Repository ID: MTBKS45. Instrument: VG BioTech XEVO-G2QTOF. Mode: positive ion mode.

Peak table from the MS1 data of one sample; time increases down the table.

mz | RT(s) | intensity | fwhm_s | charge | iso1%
229.144 | 681 | 5.1e2 | 1 | - | -
371.257 | 681 | 3.6e2 | 2 | - | -
187.127 | 681 | 3.4e2 | 2 | - | -
614.476 | 681 | 3.0e2 | 2 | - | -
112.090 | 681 | 3.5e2 | 1 | - | -
171.155 | 681 | 4.3e2 | 1 | - | -
354.286 | 681 | 3.6e2 | 1 | - | -
391.288 | 681 | 3.0e2 | 2 | - | -
249.210 | 681 | 2.6e2 | 1 | - | -
557.093 | 681 | 3.1e2 | 1 | - | -
460.310 | 681 | 2.9e2 | 1 | - | -
443.334 | 681 | 6.2e2 | 0 | - | -
459.314 | 681 | 4.6e2 | 1 | - | -
139.917 | 681 | 2.7e2 | 1 | - | -
233.081 | 682 | 2.7e2 | 1 | - | -
245.116 | 682 | 4.4e2 | 1 | - | -
592.392 | 682 | 2.7e2 | 2 | - | -
217.106 | 682 | 5.1e2 | 3 | - | -
635.412 | 682 | 5.0e2 | 4 | - | -
443.336 | 682 | 3.5e2 | 1 | - | -
415.279 | 682 | 5.2e2 | 3 | - | -
339.346 | 682 | 3.0e2 | 1 | - | -
158.094 | 682 | 2.9e2 | 1 | - | -
272.195 | 682 | 2.7e2 | 1 | - | -
570.454 | 682 | 3.6e2 | 1 | - | -
429.241 | 682 | 3.8e2 | 1 | - | -
354.291 | 682 | 3.0e2 | 1 | - | -
459.308 | 682 | 4.9e2 | 2 | - | -
170.097 | 682 | 4.0e2 | 2 | - | -
385.350 | 682 | 3.4e2 | 1 | - | -
102.092 | 682 | 3.5e2 | 1 | - | -
149.024 | 682 | 3.3e2 | 2 | - | -
112.087 | 683 | 5.1e2 | 4 | - | -
371.258 | 683 | 3.4e2 | 1 | - | -
233.077 | 683 | 3.2e2 | 1 | - | -
371.263 | 683 | 3.4e2 | 1 | - | -
424.311 | 683 | 3.3e2 | 1 | - | -
591.377 | 683 | 3.0e2 | 0 | - | -
484.411 | 683 | 4.0e2 | 2 | 1 | 45
482.403 | 683 | 2.9e2 | 2 | - | -
443.334 | 683 | 4.1e2 | 1 | - | -
614.483 | 683 | 2.6e2 | 3 | - | -
484.403 | 684 | 4.7e2 | 1 | - | -
371.248 | 684 | 3.3e2 | 1 | - | -
443.340 | 684 | 4.8e2 | 1 | - | -
482.414 | 684 | 2.8e2 | 1 | - | -
130.158 | 684 | 5.1e2 | 2 | - | -
415.284 | 684 | 4.9e2 | 3 | 1 | 34
262.178 | 684 | 2.8e2 | 2 | - | -
354.286 | 684 | 3.6e2 | 2 | - | -
679.443 | 684 | 3.0e2 | 2 | - | -
231.098 | 684 | 2.8e2 | 1 | - | -
182.191 | 684 | 5.4e2 | 4 | - | -
429.292 | 684 | 2.9e2 | 1 | - | -
591.385 | 684 | 4.8e2 | 1 | 1 | 36
232.017 | 684 | 3.2e2 | 2 | - | -
331.210 | 684 | 3.0e2 | 1 | - | -
369.296 | 684 | 3.6e2 | 1 | - | -
187.129 | 684 | 2.9e2 | 2 | - | -
385.275 | 685 | 4.1e2 | 1 | - | -
526.432 | 685 | 4.3e2 | 3 | 1 | 23
115.087 | 685 | 3.2e2 | 1 | - | -
217.104 | 685 | 5.7e2 | 2 | - | -
459.304 | 685 | 4.1e2 | 3 | - | -
102.127 | 685 | 3.8e2 | 1 | - | -
371.253 | 685 | 2.9e2 | 1 | - | -
174.125 | 685 | 2.7e2 | 1 | - | -
249.205 | 685 | 3.7e2 | 1 | - | -
385.273 | 685 | 4.3e2 | 1 | - | -
104.107 | 685 | 3.3e2 | 1 | - | -
354.287 | 685 | 2.7e2 | 3 | - | -
459.310 | 686 | 4.8e2 | 2 | - | -
139.915 | 686 | 2.8e2 | 4 | - | -
233.080 | 686 | 3.7e2 | 2 | - | -
171.150 | 686 | 4.4e2 | 4 | - | -
231.101 | 686 | 3.3e2 | 0 | - | -
259.152 | 686 | 2.8e2 | 1 | - | -
279.091 | 686 | 5.8e2 | 0 | - | -
339.342 | 686 | 3.3e2 | 1 | - | -
158.099 | 686 | 2.9e2 | 1 | - | -
415.285 | 687 | 3.8e2 | 1 | - | -
547.364 | 687 | 2.9e2 | 1 | - | -
217.111 | 687 | 3.8e2 | 1 | - | -
234.018 | 687 | 2.6e2 | 3 | - | -
429.240 | 687 | 4.7e2 | 2 | - | -
149.026 | 687 | 3.8e2 | 1 | - | -
215.129 | 688 | 4.8e2 | 1 | - | -
115.086 | 688 | 3.0e2 | 2 | - | -
359.244 | 688 | 2.7e2 | 1 | - | -
423.314 | 688 | 3.1e2 | 1 | - | -
130.159 | 688 | 3.2e2 | 5 | - | -
375.220 | 688 | 6.1e2 | 1 | - | -
547.360 | 688 | 3.9e2 | 1 | - | -
503.334 | 688 | 2.8e2 | 2 | - | -
650.130 | 688 | 3.0e2 | 1 | - | -
591.393 | 688 | 2.8e2 | 1 | - | -
149.023 | 688 | 2.6e2 | 1 | - | -
249.206 | 688 | 3.8e2 | 1 | - | -
102.092 | 688 | 2.6e2 | 2 | - | -
229.147 | 689 | 5.1e2 | 1 | - | -
